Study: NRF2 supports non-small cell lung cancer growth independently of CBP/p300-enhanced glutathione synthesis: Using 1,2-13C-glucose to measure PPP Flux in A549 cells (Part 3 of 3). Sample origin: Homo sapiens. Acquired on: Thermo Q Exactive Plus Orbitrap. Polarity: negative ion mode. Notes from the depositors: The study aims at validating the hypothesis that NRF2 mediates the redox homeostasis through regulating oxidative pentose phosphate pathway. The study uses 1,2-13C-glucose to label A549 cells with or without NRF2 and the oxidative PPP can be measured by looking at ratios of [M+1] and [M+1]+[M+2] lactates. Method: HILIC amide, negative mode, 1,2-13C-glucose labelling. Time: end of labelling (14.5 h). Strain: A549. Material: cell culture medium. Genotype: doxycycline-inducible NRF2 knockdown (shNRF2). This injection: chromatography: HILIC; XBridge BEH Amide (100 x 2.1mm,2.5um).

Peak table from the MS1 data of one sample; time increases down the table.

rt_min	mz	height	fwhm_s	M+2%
2.30	142.974	1.2e5	39	-
2.30	392.847	1.0e5	8	-
2.31	158.988	8.2e4	17	-
2.32	339.904	2.6e5	19	-
2.33	127.000	8.8e5	2	-
2.33	249.100	4.4e5	6	-
2.33	281.983	7.4e4	27	-
2.34	383.881	2.1e5	9	-
2.34	249.002	9.1e4	7	-
2.34	351.221	8.7e4	4	-
2.34	208.072	7.7e4	3	-
2.34	135.030	6.9e4	7	-
2.34	126.904	1.5e5	51	-
2.35	128.045	7.2e4	1	-
2.36	135.970	9.3e5	7	-
2.36	142.019	3.0e5	27	-
2.36	148.969	1.0e5	5	-
2.36	61.019	1.4e5	1	-
2.36	240.036	8.7e4	12	-
2.36	266.078	7.2e4	7	-
2.36	116.933	2.2e5	5	-
2.36	268.094	7.5e4	7	-
2.38	112.050	4.9e5	5	-
2.38	248.846	4.0e5	6	-
2.39	216.981	3.3e5	4	-
2.39	222.090	1.6e5	4	-
2.39	132.899	1.4e5	1	-
2.39	98.023	9.3e5	5	-
2.39	125.899	1.1e5	6	-
2.40	123.055	3.0e5	28	-
2.40	249.002	8.3e4	3	-
2.40	249.108	8.3e4	3	-
2.41	115.039	4.6e5	18	-
2.41	162.939	7.3e4	7	-
2.42	119.016	1.0e6	2	-
2.42	198.088	7.4e4	5	-
2.43	249.101	3.7e5	3	-
2.43	136.025	8.5e4	4	-
2.43	143.063	8.3e4	3	-
2.43	127.000	9.5e5	3	-
2.43	60.031	1.4e5	4	-
2.44	125.899	1.1e5	3	-
2.45	153.030	1.1e5	38	-
2.46	135.970	8.2e5	3	-
2.47	116.971	1.3e5	6	-
2.48	119.016	1.1e6	4	-
2.48	127.000	8.4e5	2	-
2.48	119.946	3.7e5	22	-
2.48	248.948	7.7e4	2	-
2.48	526.165	6.9e4	4	-
2.49	98.023	7.1e5	16	-
2.49	125.899	1.1e5	2	-
2.50	327.087	1.1e5	19	-
2.50	249.100	3.4e5	6	-
2.50	173.045	9.4e4	5	-
2.50	298.060	7.8e4	4	-
2.51	226.083	1.1e5	4	-
2.51	187.060	2.0e5	4	-
2.51	182.929	1.0e5	2	-
2.51	102.027	8.9e4	6	-
2.51	130.991	9.0e5	22	-
2.51	471.943	1.1e5	1	-
2.51	209.949	8.8e4	3	-
2.52	119.016	1.0e6	3	-
2.52	117.055	1.1e5	8	-
2.52	225.186	8.2e4	29	-
2.53	117.928	5.8e5	18	-
2.53	127.000	9.6e5	3	-
2.54	125.899	1.1e5	2	-
2.55	248.846	3.3e5	6	-
2.55	135.970	7.5e5	4	-
2.55	135.019	1.4e5	22	-
2.56	354.086	1.1e5	8	-
2.57	119.016	1.0e6	2	-
2.58	114.030	7.7e4	4	-
2.58	157.036	1.0e6	4	-
2.58	173.081	7.7e4	5	-
2.58	288.909	1.5e5	33	-
2.58	220.032	1.1e5	4	-
2.58	339.327	7.2e4	4	-
2.59	286.912	2.9e5	56	-
2.59	96.969	9.7e4	13	-
2.59	119.016	9.8e5	1	-
2.59	357.062	2.1e5	3	-
2.59	173.045	1.0e5	4	-
2.59	97.003	7.2e4	4	-
2.60	217.020	2.5e5	4	-
2.60	131.025	9.9e4	5	-
2.61	122.035	8.8e4	11	-
2.61	215.023	6.7e5	4	-
2.61	125.899	1.1e5	5	-
2.61	63.991	1.0e5	20	-
2.62	119.016	1.1e6	4	-
2.62	135.970	7.7e5	12	-
2.62	249.100	3.1e5	6	-
2.62	121.049	9.1e4	3	-
2.62	127.000	9.8e5	1	-
2.62	242.043	4.0e5	24	-
2.62	179.046	1.1e5	6	-
2.62	116.971	1.3e5	6	-
2.63	179.037	7.6e5	6	-
2.63	181.071	1.7e5	4	-
2.64	135.056	7.6e4	3	-
2.65	131.070	9.7e4	6	-
2.65	136.060	4.9e5	3	-
2.65	248.846	2.8e5	6	-
2.65	300.182	2.6e5	3	-
2.65	133.049	1.2e5	3	-
2.66	60.001	1.5e5	4	-
2.67	119.016	8.6e5	2	-
2.67	143.020	7.4e4	2	-
2.68	216.070	8.2e4	5	-
2.68	369.097	9.8e4	13	-
2.69	171.077	1.1e5	7	-
2.69	300.067	9.5e4	3	-
2.69	326.092	8.7e4	7	-
2.69	215.067	6.7e5	9	-
2.69	298.070	1.7e5	6	-
2.69	249.100	2.9e5	5	-
2.69	60.031	1.4e5	5	-
2.71	151.025	7.6e5	3	-
2.71	325.089	4.9e5	6	-
2.71	103.039	2.9e5	3	-
2.71	214.021	1.2e5	3	-
2.73	116.971	1.2e5	6	-
2.74	189.040	9.0e4	2	-
2.74	248.846	2.5e5	5	-
2.75	172.097	1.7e5	3	-
2.75	256.961	1.3e5	19	-
2.76	116.971	1.4e5	4	-
2.76	125.899	1.2e5	6	-
2.76	248.952	7.7e4	3	-
2.78	91.029	5.4e5	9	-
2.79	127.000	1.2e6	12	-
2.79	249.101	2.6e5	11	-
2.79	91.002	1.0e5	2	-
2.79	112.984	5.7e5	72	-
2.79	100.932	3.9e5	2	-
2.79	188.971	3.2e5	3	-
2.79	248.843	1.8e5	2	-
2.79	187.009	1.2e5	4	-
2.79	165.022	1.1e5	12	-
2.79	144.922	1.0e5	3	-
2.79	225.113	3.1e5	4	-
2.79	103.039	2.6e5	3	-
2.79	105.018	9.3e4	5	-
2.79	178.842	8.4e4	3	-
2.80	125.899	9.1e4	3	-
2.80	140.985	5.8e5	5	-
2.81	116.971	1.2e5	3	-
2.81	95.975	8.1e4	2	-
2.82	116.933	2.2e5	4	-
2.82	119.016	9.2e5	3	-
2.82	89.023	7.2e5	1	-
2.83	134.063	3.0e5	1	-
2.83	60.031	1.4e5	3	-
2.83	60.014	9.8e4	4	-
2.84	309.033	8.0e4	2	-
2.84	132.057	9.4e5	2	-
2.84	130.050	2.5e5	2	-
2.84	125.899	1.3e5	6	-
2.84	116.024	1.1e5	2	-
2.84	116.034	7.9e4	3	-
2.85	133.060	7.8e5	2	-
2.85	91.049	7.1e5	2	-
2.85	134.063	6.0e5	2	-
2.85	88.039	2.0e5	2	-
2.85	90.046	1.3e5	2	-
2.85	220.045	9.3e4	2	-
2.85	217.071	9.2e4	2	-
2.86	119.016	1.1e6	4	-
2.86	129.029	1.7e5	12	-
2.88	144.029	1.7e5	13	-
2.88	116.971	9.6e4	8	-
2.88	135.970	6.2e5	5	-
2.89	116.933	2.0e5	6	-
2.91	130.991	5.7e5	16	-
2.91	201.037	1.8e5	11	-
2.91	129.018	7.4e4	6	-
2.91	119.016	1.0e6	3	-
2.91	173.953	8.3e4	7	-
2.92	171.027	2.8e5	18	-
2.92	90.026	7.4e5	15	-
2.93	135.019	1.2e5	15	-
2.93	99.008	1.0e5	15	-
2.94	248.849	2.0e5	3	-
2.94	174.001	1.8e5	12	-
2.94	249.103	1.5e5	2	-
2.94	176.008	8.6e4	13	-
2.94	215.128	8.4e4	3	-
2.95	119.016	9.8e5	6	-
2.95	218.103	4.9e5	2	-
2.95	248.844	2.0e5	3	-
2.95	281.099	1.6e5	2	-
2.95	125.899	1.2e5	3	-
2.96	135.970	5.6e5	7	-
2.96	92.033	1.6e5	14	-
2.96	203.044	1.5e5	10	-
2.96	145.050	1.5e5	4	-
2.96	187.041	7.1e4	8	-
2.97	183.015	2.2e5	3	-
2.97	146.982	7.5e4	13	-
2.97	127.000	1.1e6	6	-
2.97	333.092	2.0e5	2	-
2.97	125.899	1.3e5	3	-
2.98	289.102	5.5e5	2	-
2.98	116.933	1.8e5	2	-
2.98	185.012	7.2e4	4	-
2.99	247.013	1.5e5	15	-
2.99	173.033	1.4e5	15	-
3.00	307.112	3.4e5	3	-
3.00	125.899	1.2e5	4	-
3.01	248.845	1.9e5	3	-
3.01	116.971	8.6e4	5	-
3.04	119.016	1.1e6	1	-
3.04	159.058	3.5e5	2	-
3.04	157.051	2.1e5	2	-
3.04	248.842	1.4e5	2	-
3.04	156.048	1.3e5	2	-
3.04	158.055	9.6e4	2	-
3.05	117.928	8.7e5	27	-
3.05	249.101	2.4e5	6	-
3.05	171.946	1.7e5	17	-
3.05	99.925	1.1e5	8	-
3.05	118.926	2.0e5	22	-
3.06	248.849	1.8e5	3	-
3.06	239.201	7.3e4	12	-
3.07	211.170	8.4e4	4	-
3.07	129.018	7.8e4	4	-
3.07	119.016	1.1e6	2	-
3.07	144.066	1.3e5	3	-
3.08	262.989	1.3e5	12	-
3.08	125.899	1.3e5	5	-
3.08	248.990	1.2e5	9	-
3.09	179.037	9.5e5	26	-
3.09	106.040	6.7e5	1	-
3.09	75.007	1.9e5	10	-
3.09	109.040	1.7e5	2	-
3.09	107.035	1.3e5	3	-
3.09	105.045	8.2e4	4	-
3.09	116.971	7.5e4	2	-
3.10	243.062	2.1e5	3	-
3.11	121.040	2.0e5	5	-
3.11	341.084	8.9e4	4	-
3.11	102.018	8.4e4	3	-
3.12	249.097	1.7e5	2	-
3.12	125.899	1.5e5	3	-
3.12	88.003	1.7e5	3	-
3.13	130.086	5.8e5	1	-
3.13	201.113	1.2e5	2	-
3.13	151.060	9.6e4	3	-
3.13	249.104	7.6e4	1	-
3.14	146.045	1.1e5	2	-
3.15	139.025	1.2e5	2	-
3.15	129.018	8.3e4	3	-
3.15	283.078	8.0e4	5	-
3.15	179.037	1.0e6	6	-
3.15	164.071	8.1e5	7	-
3.15	128.034	1.9e5	3	-
3.15	249.098	1.9e5	3	-
3.15	171.065	3.4e5	2	-
3.15	200.986	9.5e4	2	-
3.15	152.046	7.4e4	29	-
3.15	187.047	7.1e4	12	-
3.16	127.025	1.1e5	3	-
3.16	123.901	3.7e5	2	-
3.17	106.040	6.0e5	1	-
3.17	116.971	9.3e4	3	-
3.17	116.933	1.9e5	2	-
3.17	212.090	1.5e5	5	-
3.18	130.991	4.2e5	19	-
3.18	217.011	1.1e5	2	-
3.18	60.001	1.6e5	7	-
3.18	123.055	1.6e5	35	-
3.18	116.886	8.4e4	6	-
3.19	119.016	1.3e6	1	-
3.19	140.985	3.5e5	31	-
3.19	248.846	2.1e5	5	-
3.19	173.045	1.1e5	3	-
3.19	87.019	9.4e4	18	-
3.19	96.969	9.3e4	14	-
3.19	117.928	1.1e6	9	-
3.19	200.056	1.1e5	3	-
3.19	129.018	7.7e4	2	-
3.20	95.980	7.4e4	3	-
3.21	125.899	1.5e5	5	-
3.21	192.883	1.0e5	26	-
3.21	123.901	4.0e5	3	-
3.21	174.961	7.0e4	23	-
3.22	128.009	7.7e4	5	-
3.22	158.938	9.8e5	20	-
3.22	121.040	1.9e5	3	-
3.23	128.034	5.7e5	1	-
3.24	249.100	2.0e5	5	-
3.24	116.923	7.6e4	2	-
3.25	117.928	1.1e6	5	-
3.25	116.933	2.5e5	6	-
3.25	121.040	2.1e5	2	-
3.25	302.001	8.3e4	5	-
3.25	404.078	1.6e5	3	-
3.25	112.954	3.4e5	37	-
3.25	125.899	1.9e5	3	-
3.26	135.970	5.6e5	54	-
3.26	123.901	5.4e5	5	-
3.26	248.956	1.1e5	9	-
3.26	308.099	9.3e4	2	-
3.27	91.030	1.3e6	2	-
3.27	201.535	8.0e4	4	-
3.27	113.023	2.4e5	7	-
3.27	63.991	1.5e5	23	-
3.28	141.022	7.7e4	12	-
3.28	248.844	2.0e5	3	-
3.28	288.077	1.1e5	5	-
3.29	161.045	1.4e5	7	-
3.29	143.034	1.3e5	7	-
3.30	203.990	8.7e4	3	-
3.30	131.034	6.5e5	3	-
3.30	117.018	2.6e5	5	-
3.30	248.849	1.8e5	2	-
3.30	125.899	1.6e5	5	-
3.30	60.001	1.4e5	2	-
3.30	141.021	8.8e4	3	-
3.30	140.963	7.5e4	2	-
3.31	179.055	5.5e5	6	-
3.31	128.034	9.3e5	2	-
3.32	249.101	2.2e5	12	-
3.32	315.928	1.1e5	19	-
3.32	217.106	7.7e4	4	-
3.33	154.946	4.8e5	22	-
3.33	200.986	7.8e4	2	-
3.33	127.000	1.3e6	8	-
3.33	171.065	4.9e5	5	-
3.33	95.951	3.7e5	67	-
3.33	103.002	1.2e5	4	-
3.33	148.906	9.7e4	17	-
3.34	123.901	5.0e5	1	-
3.34	248.843	1.6e5	2	-
3.34	95.980	8.6e4	1	-
3.34	140.961	8.1e4	2	-
3.35	202.987	1.1e6	54	-
3.35	248.990	1.1e5	17	-
3.35	292.892	9.8e4	9	-
3.35	142.040	7.3e4	22	-
3.35	116.886	7.3e4	2	-
3.35	121.040	3.9e5	3	-
3.35	256.961	1.5e5	11	-
3.35	391.909	1.3e5	11	-
3.35	449.063	7.7e4	10	-
3.36	401.078	7.5e4	8	-
3.36	117.927	1.0e6	2	-
3.36	137.035	2.1e5	11	-
3.36	190.883	1.1e5	13	-
3.36	116.923	7.0e4	5	-
3.37	116.933	2.3e5	2	-
3.38	62.003	2.4e5	6	-
3.38	170.990	1.5e5	1	-
3.38	124.983	1.1e5	15	-
3.38	314.930	2.4e5	29	-
3.38	125.899	2.0e5	5	-
3.38	187.009	1.4e5	17	-
3.38	141.011	1.1e5	3	-
3.38	142.050	6.9e4	2	-
3.39	116.971	7.5e4	3	-
3.39	121.040	6.5e5	2	-
3.39	61.972	2.0e5	5	-
3.39	248.849	1.7e5	5	-
3.39	224.027	1.3e5	8	-
3.39	295.920	1.0e5	10	-
3.39	116.887	7.6e4	3	-
3.40	313.931	8.6e5	36	-
3.40	116.933	2.1e5	3	-
3.40	216.992	8.9e4	5	-
3.40	279.000	7.4e4	6	-
3.40	123.901	5.6e5	4	-
3.40	273.883	1.6e5	10	-
3.40	199.987	1.0e5	13	-
3.41	117.928	1.1e6	2	-
3.41	187.097	5.0e5	3	-
3.41	195.905	5.3e5	30	-
3.41	350.861	1.1e5	17	-
3.41	217.107	9.0e4	8	-
3.41	274.881	7.9e4	10	-
3.41	272.883	6.8e5	29	-
3.41	148.043	2.3e5	6	-
3.41	116.970	1.0e5	6	-
3.41	251.074	8.3e4	6	-
3.41	267.030	7.2e4	5	-
3.41	295.264	6.9e4	4	-
3.42	179.037	1.2e6	13	-
3.42	433.068	3.0e5	8	-
3.42	408.068	1.1e5	5	-
3.42	311.296	1.1e5	18	-
3.42	116.034	1.4e5	5	-
3.43	311.020	5.2e5	9	-
3.43	360.977	8.7e4	15	-
3.43	121.040	7.2e5	2	-
3.43	216.030	2.6e5	10	-
3.43	116.933	2.2e5	2	-
3.43	248.843	1.3e5	2	-
3.43	141.010	1.1e5	8	-
